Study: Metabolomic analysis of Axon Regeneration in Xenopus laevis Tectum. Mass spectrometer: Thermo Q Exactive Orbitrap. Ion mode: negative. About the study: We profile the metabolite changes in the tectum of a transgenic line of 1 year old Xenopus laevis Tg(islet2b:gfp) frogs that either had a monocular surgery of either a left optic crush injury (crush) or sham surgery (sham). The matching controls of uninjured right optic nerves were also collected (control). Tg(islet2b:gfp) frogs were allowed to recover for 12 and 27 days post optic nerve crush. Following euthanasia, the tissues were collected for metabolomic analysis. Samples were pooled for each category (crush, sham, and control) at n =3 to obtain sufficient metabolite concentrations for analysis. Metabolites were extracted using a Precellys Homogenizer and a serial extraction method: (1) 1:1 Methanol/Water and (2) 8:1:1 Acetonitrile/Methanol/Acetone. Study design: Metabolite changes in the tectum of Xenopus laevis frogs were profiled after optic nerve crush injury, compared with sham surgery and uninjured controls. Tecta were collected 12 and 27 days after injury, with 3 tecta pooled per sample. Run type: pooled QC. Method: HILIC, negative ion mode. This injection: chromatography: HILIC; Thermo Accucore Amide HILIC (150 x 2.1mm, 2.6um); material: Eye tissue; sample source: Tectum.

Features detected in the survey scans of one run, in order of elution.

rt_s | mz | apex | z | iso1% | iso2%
231 | 309.1748 | 1.7e3 | - | - | -
231 | 219.1138 | 1.6e3 | - | - | -
234 | 231.9316 | 1.5e4 | - | - | -
234 | 119.9928 | 3.6e3 | - | - | -
234 | 242.1664 | 1.4e3 | - | - | -
236 | 142.8958 | 1.2e4 | - | - | -
236 | 298.0967 | 1.1e4 | - | - | -
236 | 118.0135 | 9.8e3 | - | - | -
236 | 293.1763 | 9.0e3 | - | - | -
236 | 293.0896 | 8.5e3 | - | - | -
236 | 218.0877 | 6.5e3 | - | - | -
236 | 130.9557 | 5.0e3 | - | - | -
236 | 557.3215 | 3.4e3 | - | - | -
236 | 233.1125 | 3.2e3 | - | - | -
236 | 267.9532 | 2.8e3 | - | - | -
236 | 127.0003 | 2.5e3 | - | - | -
236 | 260.0390 | 1.6e3 | - | - | -
238 | 566.3471 | 1.4e4 | 1 | 49 | -
238 | 540.3314 | 1.3e4 | 1 | 23 | -
238 | 538.3159 | 1.3e4 | 1 | 32 | -
238 | 159.8687 | 1.1e4 | - | - | -
238 | 128.9320 | 1.1e4 | - | - | -
238 | 265.1483 | 9.5e3 | - | - | -
238 | 172.1102 | 6.8e3 | - | - | -
238 | 284.0812 | 6.2e3 | - | - | -
238 | 612.3316 | 5.6e3 | 1 | 39 | -
238 | 588.3317 | 4.7e3 | - | - | -
238 | 172.0747 | 4.6e3 | - | - | -
238 | 556.3182 | 4.4e3 | - | - | -
238 | 878.4991 | 4.3e3 | 1 | 51 | -
238 | 267.0739 | 4.1e3 | - | - | -
238 | 164.8992 | 3.8e3 | - | - | -
238 | 172.0695 | 3.7e3 | - | - | -
238 | 288.0882 | 3.5e3 | - | - | -
238 | 91.8756 | 3.2e3 | - | - | -
238 | 144.8928 | 2.9e3 | - | - | -
238 | 209.0412 | 2.8e3 | - | - | -
238 | 218.1033 | 2.4e3 | - | - | -
238 | 218.1297 | 2.3e3 | - | - | -
238 | 159.0656 | 2.1e3 | - | - | -
238 | 478.2945 | 2.1e3 | - | - | -
238 | 300.0935 | 2.0e3 | - | - | -
238 | 634.3346 | 1.6e3 | - | - | -
241 | 172.0944 | 8.3e3 | - | - | -
241 | 192.9285 | 5.8e3 | - | - | -
241 | 173.1077 | 3.9e3 | - | - | -
243 | 174.9377 | 1.8e3 | - | - | -
244 | 257.0467 | 2.4e3 | - | - | -
247 | 185.8652 | 1.7e4 | - | - | -
247 | 197.8027 | 1.5e4 | - | - | -
247 | 228.9940 | 1.5e4 | - | - | -
247 | 305.9636 | 1.4e4 | - | - | -
247 | 307.9610 | 1.2e4 | - | - | -
247 | 188.8609 | 8.5e3 | - | - | -
247 | 155.9697 | 8.1e3 | - | - | -
247 | 213.8026 | 6.5e3 | - | - | -
247 | 321.1031 | 6.1e3 | - | - | -
247 | 224.8035 | 5.9e3 | - | - | -
247 | 309.9587 | 5.6e3 | - | - | -
247 | 270.0655 | 5.6e3 | - | - | -
247 | 211.8056 | 4.9e3 | - | - | -
247 | 258.9162 | 4.8e3 | - | - | -
247 | 197.8893 | 4.6e3 | - | - | -
247 | 144.8940 | 4.0e3 | - | - | -
247 | 257.9193 | 3.6e3 | - | - | -
247 | 339.2003 | 3.2e3 | - | - | -
247 | 157.9668 | 3.2e3 | - | - | -
247 | 98.9057 | 3.2e3 | - | - | -
247 | 215.7997 | 3.1e3 | - | - | -
247 | 308.1716 | 2.9e3 | - | - | -
247 | 302.0288 | 2.6e3 | - | - | -
247 | 272.0625 | 2.4e3 | - | - | -
247 | 90.0086 | 2.3e3 | - | - | -
247 | 332.1233 | 1.8e3 | - | - | -
249 | 112.9866 | 1.2e4 | - | - | -
249 | 159.8687 | 1.2e4 | - | - | -
249 | 158.9779 | 1.0e4 | - | - | -
249 | 172.1472 | 8.5e3 | - | - | -
249 | 141.8671 | 8.3e3 | - | - | -
249 | 159.8780 | 8.2e3 | - | - | -
249 | 172.1104 | 7.9e3 | - | - | -
249 | 107.9846 | 6.3e3 | - | - | -
249 | 238.8582 | 5.9e3 | - | - | -
249 | 218.0989 | 5.1e3 | - | - | -
249 | 143.8643 | 4.2e3 | - | - | -
249 | 226.8012 | 3.7e3 | - | - | -
249 | 187.0970 | 3.7e3 | - | - | -
249 | 161.0714 | 3.4e3 | - | - | -
249 | 132.8706 | 3.3e3 | - | - | -
249 | 240.8554 | 2.9e3 | - | - | -
249 | 160.9535 | 2.1e3 | - | - | -
251 | 172.1012 | 3.5e3 | - | - | -
251 | 91.9977 | 2.0e3 | - | - | -
253 | 160.8382 | 1.1e4 | - | - | -
253 | 91.0253 | 1.1e4 | - | - | -
253 | 90.9935 | 9.5e3 | - | - | -
253 | 131.9905 | 9.1e3 | - | - | -
253 | 439.6846 | 9.0e3 | - | - | -
253 | 208.0590 | 8.1e3 | - | - | -
253 | 441.6816 | 8.1e3 | - | - | -
253 | 208.0692 | 7.2e3 | - | - | -
253 | 160.8374 | 5.8e3 | - | - | -
253 | 109.9817 | 4.9e3 | - | - | -
253 | 231.0710 | 4.1e3 | - | - | -
253 | 530.3026 | 3.9e3 | - | - | -
253 | 117.0546 | 2.2e3 | - | - | -
256 | 94.9239 | 1.8e4 | - | - | -
256 | 206.8400 | 1.3e4 | - | - | -
256 | 129.9935 | 1.2e4 | - | - | -
256 | 195.8028 | 1.2e4 | - | - | -
256 | 199.7983 | 1.0e4 | - | - | -
256 | 210.0709 | 7.9e3 | - | - | -
256 | 70.9448 | 6.1e3 | - | - | -
256 | 197.8177 | 5.8e3 | - | - | -
256 | 116.0029 | 4.7e3 | - | - | -
256 | 72.9419 | 4.5e3 | - | - | -
256 | 201.8065 | 4.1e3 | - | - | -
256 | 197.7777 | 3.9e3 | - | - | -
256 | 118.0000 | 3.6e3 | - | - | -
256 | 172.0708 | 3.2e3 | - | - | -
256 | 528.2866 | 3.1e3 | - | - | -
256 | 144.0559 | 2.8e3 | - | - | -
259 | 90.9935 | 8.4e3 | - | - | -
259 | 140.9119 | 3.4e3 | - | - | -
259 | 195.8206 | 3.1e3 | - | - | -
259 | 83.9741 | 2.3e3 | - | - | -
261 | 157.8624 | 1.8e4 | - | - | -
261 | 183.8341 | 1.1e4 | - | - | -
261 | 195.8179 | 1.0e4 | - | - | -
261 | 197.8166 | 8.6e3 | - | - | -
261 | 199.8122 | 7.5e3 | - | - | -
261 | 201.7965 | 6.2e3 | - | - | -
261 | 195.8197 | 6.2e3 | - | - | -
261 | 166.8342 | 4.7e3 | - | - | -
261 | 199.8138 | 4.7e3 | - | - | -
261 | 170.9435 | 3.9e3 | - | - | -
261 | 184.0191 | 2.1e3 | - | - | -
263 | 212.0681 | 2.3e3 | - | - | -
265 | 197.7328 | 1.3e4 | - | - | -
265 | 195.7371 | 1.2e4 | - | - | -
265 | 178.0394 | 1.1e4 | - | - | -
265 | 197.8815 | 8.0e3 | - | - | -
265 | 201.0645 | 6.0e3 | - | - | -
265 | 199.7291 | 5.7e3 | - | - | -
265 | 131.0340 | 5.3e3 | - | - | -
265 | 273.8276 | 4.6e3 | - | - | -
265 | 148.9497 | 4.3e3 | - | - | -
265 | 222.8524 | 3.7e3 | - | - | -
265 | 213.8892 | 3.4e3 | - | - | -
265 | 199.8202 | 2.1e3 | - | - | -
265 | 87.7216 | 2.1e3 | - | - | -
268 | 112.9870 | 8.4e3 | - | - | -
270 | 90.9790 | 1.4e4 | - | - | -
270 | 91.0115 | 1.2e4 | - | - | -
270 | 90.9777 | 6.0e3 | - | - | -
270 | 197.7909 | 3.3e3 | - | - | -
270 | 159.0656 | 2.3e3 | - | - | -
272 | 129.0548 | 1.3e4 | - | - | -
272 | 117.0183 | 7.7e3 | - | - | -
272 | 164.1016 | 7.1e3 | - | - | -
272 | 207.9309 | 1.8e3 | - | - | -
274 | 137.0079 | 1.9e4 | - | - | -
274 | 145.9410 | 1.6e4 | - | - | -
274 | 112.9827 | 1.4e4 | - | - | -
274 | 256.8222 | 1.3e4 | - | - | -
274 | 172.0269 | 8.7e3 | - | - | -
274 | 121.0285 | 8.1e3 | - | - | -
274 | 145.0498 | 6.7e3 | - | - | -
274 | 177.0457 | 5.1e3 | - | - | -
274 | 117.0548 | 4.8e3 | - | - | -
274 | 111.0189 | 4.7e3 | - | - | -
274 | 103.9192 | 3.3e3 | - | - | -
276 | 423.2075 | 1.5e4 | - | - | -
276 | 91.0126 | 1.3e4 | - | - | -
276 | 81.9769 | 9.1e3 | - | - | -
276 | 594.3227 | 9.0e3 | - | - | -
276 | 438.2437 | 5.2e3 | - | - | -
276 | 425.2044 | 3.4e3 | - | - | -
283 | 91.0100 | 1.7e4 | - | - | -
283 | 197.8343 | 1.0e4 | - | - | -
283 | 195.8360 | 9.1e3 | - | - | -
283 | 138.0188 | 8.3e3 | - | - | -
283 | 195.8226 | 5.3e3 | - | - | -
283 | 90.9835 | 4.5e3 | - | - | -
283 | 116.0343 | 4.0e3 | - | - | -
283 | 192.9323 | 3.3e3 | - | - | -
285 | 91.0255 | 1.9e4 | - | - | -
285 | 90.9880 | 6.2e3 | - | - | -
287 | 105.9593 | 1.9e4 | - | - | -
287 | 103.0138 | 1.9e4 | - | - | -
287 | 181.8384 | 1.8e4 | - | - | -
287 | 88.0028 | 1.7e4 | - | - | -
287 | 184.8860 | 1.7e4 | - | - | -
287 | 225.8464 | 1.7e4 | - | - | -
287 | 197.7337 | 1.7e4 | - | - | -
287 | 165.8433 | 1.6e4 | - | - | -
287 | 225.8971 | 1.6e4 | - | - | -
287 | 108.9009 | 1.4e4 | - | - | -
287 | 195.8016 | 1.2e4 | - | - | -
287 | 84.0079 | 1.2e4 | - | - | -
287 | 96.9590 | 1.2e4 | - | - | -
287 | 179.8398 | 1.2e4 | - | - | -
287 | 860.8925 | 1.1e4 | - | - | -
287 | 220.8141 | 1.1e4 | - | - | -
287 | 199.7968 | 1.1e4 | - | - | -
287 | 248.9606 | 1.1e4 | - | - | -
287 | 85.9984 | 9.9e3 | - | - | -
287 | 185.8652 | 9.7e3 | - | - | -
287 | 162.9021 | 9.7e3 | - | - | -
287 | 172.0276 | 9.6e3 | - | - | -
287 | 132.8695 | 9.6e3 | - | - | -
287 | 94.0035 | 9.6e3 | - | - | -
287 | 211.0585 | 9.5e3 | - | - | -
287 | 259.0501 | 9.4e3 | - | - | -
287 | 218.8170 | 8.9e3 | - | - | -
287 | 153.9913 | 8.8e3 | - | - | -
287 | 172.0634 | 8.5e3 | - | - | -
287 | 121.0033 | 8.4e3 | - | - | -
287 | 172.0948 | 8.2e3 | - | - | -
287 | 87.0076 | 8.2e3 | - | - | -
287 | 173.8674 | 8.0e3 | - | - | -
287 | 166.9236 | 7.8e3 | - | - | -
287 | 231.8812 | 7.8e3 | - | - | -
287 | 273.8273 | 7.5e3 | - | - | -
287 | 98.0236 | 7.5e3 | - | - | -
287 | 182.8994 | 7.4e3 | - | - | -
287 | 94.9893 | 7.4e3 | - | - | -
287 | 144.9765 | 7.4e3 | - | - | -
287 | 154.8978 | 7.3e3 | - | - | -
287 | 170.8718 | 7.3e3 | - | - | -
287 | 221.8422 | 7.2e3 | - | - | -
287 | 241.7580 | 7.2e3 | - | - | -
287 | 199.7950 | 7.1e3 | - | - | -
287 | 128.9982 | 7.0e3 | - | - | -
287 | 115.0027 | 6.9e3 | - | - | -
287 | 175.0485 | 6.6e3 | - | - | -
287 | 279.8670 | 6.5e3 | - | - | -
287 | 92.9737 | 6.5e3 | - | - | -
287 | 192.0510 | 6.4e3 | - | - | -
287 | 239.7603 | 6.3e3 | - | - | -
287 | 158.0716 | 6.2e3 | - | - | -
287 | 318.0874 | 6.1e3 | - | - | -
287 | 162.7829 | 6.0e3 | - | - | -
287 | 141.8671 | 6.0e3 | - | - | -
287 | 275.8245 | 6.0e3 | - | - | -
287 | 194.9238 | 6.0e3 | - | - | -
287 | 199.7750 | 6.0e3 | - | - | -
287 | 300.0315 | 5.5e3 | - | - | -
287 | 162.8164 | 4.9e3 | - | - | -
287 | 129.9748 | 4.9e3 | - | - | -
287 | 117.0196 | 4.7e3 | - | - | -
287 | 321.1030 | 4.5e3 | - | - | -
287 | 116.0028 | 4.5e3 | - | - | -
287 | 188.9712 | 4.5e3 | - | - | -
287 | 122.8932 | 4.5e3 | - | - | -
287 | 120.9268 | 4.5e3 | - | - | -
287 | 80.9748 | 3.9e3 | - | - | -
290 | 164.9266 | 1.9e4 | - | - | -
290 | 232.1091 | 1.8e4 | - | - | -
290 | 256.8220 | 1.7e4 | - | - | -
290 | 225.7956 | 1.7e4 | - | - | -
290 | 253.8270 | 1.6e4 | - | - | -
290 | 258.8193 | 1.6e4 | - | - | -
290 | 503.7178 | 1.5e4 | - | - | -
290 | 188.9327 | 1.5e4 | - | - | -
290 | 162.8341 | 1.5e4 | - | - | -
290 | 267.8484 | 1.5e4 | - | - | -
290 | 469.7130 | 1.5e4 | - | - | -
290 | 445.6758 | 1.2e4 | - | - | -
290 | 471.7099 | 1.1e4 | - | - | -
290 | 299.8663 | 1.1e4 | - | - | -
290 | 178.9037 | 1.0e4 | - | - | -
290 | 110.9989 | 1.0e4 | - | - | -
290 | 297.8694 | 9.9e3 | - | - | -
290 | 127.8690 | 9.6e3 | - | - | -
290 | 240.8554 | 9.4e3 | - | - | -
290 | 261.8132 | 9.3e3 | - | - | -
290 | 203.9468 | 9.1e3 | - | - | -
290 | 140.9852 | 8.8e3 | - | - | -
290 | 119.9460 | 8.8e3 | - | - | -
290 | 172.0937 | 8.7e3 | - | - | -
290 | 219.0903 | 8.2e3 | - | - | -
290 | 417.6445 | 8.1e3 | - | - | -
290 | 465.7190 | 8.0e3 | - | - | -
290 | 135.0190 | 7.1e3 | - | - | -
290 | 229.8841 | 7.0e3 | - | - | -
290 | 131.0354 | 6.6e3 | - | - | -
290 | 172.0961 | 6.3e3 | - | - | -
290 | 172.0789 | 5.7e3 | - | - | -
290 | 159.8687 | 5.5e3 | - | - | -
290 | 91.8757 | 5.3e3 | - | - | -
290 | 172.1108 | 4.8e3 | - | - | -
290 | 199.8801 | 4.7e3 | - | - | -
290 | 156.8948 | 4.6e3 | - | - | -
290 | 247.8903 | 4.4e3 | - | - | -
290 | 162.8596 | 4.4e3 | - | - | -
290 | 218.8005 | 4.4e3 | - | - | -
290 | 135.0289 | 4.3e3 | - | - | -
290 | 172.0989 | 3.9e3 | - | - | -
290 | 263.9578 | 3.3e3 | - | - | -
290 | 124.8936 | 2.7e3 | - | - | -
293 | 90.9947 | 1.7e4 | - | - | -
293 | 91.0116 | 1.5e4 | - | - | -
293 | 260.1407 | 1.4e4 | - | - | -
293 | 409.6564 | 1.1e4 | - | - | -
293 | 164.8389 | 9.1e3 | - | - | -
293 | 91.0063 | 8.4e3 | - | - | -
293 | 197.7802 | 7.5e3 | - | - | -
293 | 96.9210 | 7.4e3 | - | - | -
293 | 91.0149 | 6.5e3 | - | - | -
293 | 409.1918 | 6.3e3 | - | - | -
293 | 164.8992 | 6.1e3 | - | - | -
293 | 311.1690 | 5.6e3 | - | - | -
293 | 275.8800 | 5.0e3 | - | - | -
293 | 87.7217 | 4.9e3 | - | - | -
293 | 160.9536 | 4.5e3 | - | - | -
293 | 193.9181 | 4.5e3 | - | - | -
293 | 227.8943 | 4.5e3 | - | - | -
293 | 395.1761 | 4.4e3 | - | - | -
293 | 91.0206 | 4.4e3 | - | - | -
293 | 197.7937 | 3.7e3 | - | - | -
293 | 233.9307 | 3.3e3 | - | - | -
293 | 258.9848 | 3.3e3 | - | - | -
293 | 195.7981 | 3.2e3 | - | - | -
293 | 127.8802 | 3.1e3 | - | - | -
295 | 336.0782 | 1.9e4 | 1 | 20 | -
295 | 208.9342 | 1.7e4 | - | - | -
295 | 352.0730 | 1.6e4 | - | - | -
295 | 418.0813 | 1.6e4 | - | - | -
295 | 300.0969 | 1.4e4 | - | - | -
295 | 251.1152 | 7.4e3 | - | - | -
295 | 197.8363 | 7.3e3 | - | - | -
295 | 325.1848 | 7.2e3 | - | - | -
295 | 195.8399 | 6.0e3 | - | - | -
295 | 368.0843 | 5.7e3 | - | - | -
295 | 293.1769 | 4.1e3 | - | - | -
295 | 237.8615 | 4.1e3 | - | - | -
295 | 254.1067 | 4.0e3 | - | - | -
297 | 789.4997 | 4.1e3 | - | - | -
301 | 467.7160 | 1.4e4 | - | - | -
301 | 208.0589 | 1.1e4 | - | - | -
301 | 416.6089 | 9.2e3 | - | - | -
301 | 138.9060 | 8.7e3 | - | - | -
301 | 164.8318 | 7.7e3 | - | - | -
301 | 152.8829 | 6.5e3 | - | - | -
301 | 150.8858 | 6.3e3 | - | - | -
301 | 160.8961 | 4.9e3 | - | - | -
301 | 160.8214 | 4.7e3 | - | - | -
301 | 456.6740 | 4.6e3 | - | - | -
301 | 162.8938 | 4.4e3 | - | - | -
301 | 222.7946 | 4.0e3 | - | - | -
301 | 159.9936 | 3.9e3 | - | - | -
301 | 160.8522 | 3.4e3 | - | - | -
301 | 180.9887 | 3.2e3 | - | - | -
301 | 131.9893 | 3.1e3 | - | - | -
301 | 181.9025 | 3.1e3 | - | - | -
301 | 236.0807 | 3.0e3 | - | - | -
301 | 161.0714 | 2.8e3 | - | - | -
301 | 257.9192 | 2.8e3 | - | - | -
301 | 103.9191 | 2.7e3 | - | - | -
301 | 137.9091 | 2.5e3 | - | - | -
301 | 164.0041 | 2.4e3 | - | - | -
301 | 87.7247 | 2.3e3 | - | - | -
303 | 206.0125 | 1.7e4 | - | - | -
303 | 90.9934 | 1.4e4 | - | - | -
303 | 168.8748 | 1.3e4 | - | - | -
303 | 238.8582 | 1.2e4 | - | - | -
303 | 191.8545 | 1.2e4 | - | - | -
303 | 248.8872 | 1.2e4 | - | - | -
303 | 258.9161 | 1.1e4 | - | - | -
303 | 186.8831 | 1.1e4 | - | - | -
303 | 194.9148 | 1.0e4 | - | - | -
303 | 305.9635 | 9.3e3 | - | - | -
303 | 208.0595 | 8.9e3 | - | - | -
303 | 418.6058 | 8.2e3 | - | - | -
303 | 285.9089 | 7.4e3 | - | - | -
303 | 135.9120 | 7.2e3 | - | - | -
303 | 420.6029 | 6.7e3 | - | - | -
303 | 191.9285 | 6.5e3 | - | - | -
303 | 223.0835 | 5.9e3 | - | - | -
303 | 220.7974 | 5.8e3 | - | - | -
303 | 131.0353 | 5.5e3 | - | - | -
303 | 125.8831 | 5.3e3 | - | - | -
303 | 206.9442 | 4.3e3 | - | - | -
303 | 309.9586 | 4.2e3 | - | - | -
303 | 224.8033 | 4.2e3 | - | - | -
303 | 143.8642 | 3.8e3 | - | - | -
303 | 192.9322 | 3.5e3 | - | - | -
303 | 130.8741 | 3.4e3 | - | - | -
303 | 263.1153 | 3.4e3 | - | - | -
303 | 160.9147 | 3.3e3 | - | - | -
303 | 144.9424 | 3.0e3 | - | - | -
303 | 207.9181 | 2.9e3 | - | - | -
303 | 239.8585 | 2.8e3 | - | - | -
303 | 250.8842 | 2.6e3 | - | - | -
303 | 164.8399 | 2.5e3 | - | - | -
303 | 594.3227 | 2.3e3 | - | - | -
306 | 118.9643 | 1.3e3 | - | - | -
310 | 210.9314 | 5.1e3 | - | - | -
310 | 172.0948 | 2.8e3 | - | - | -
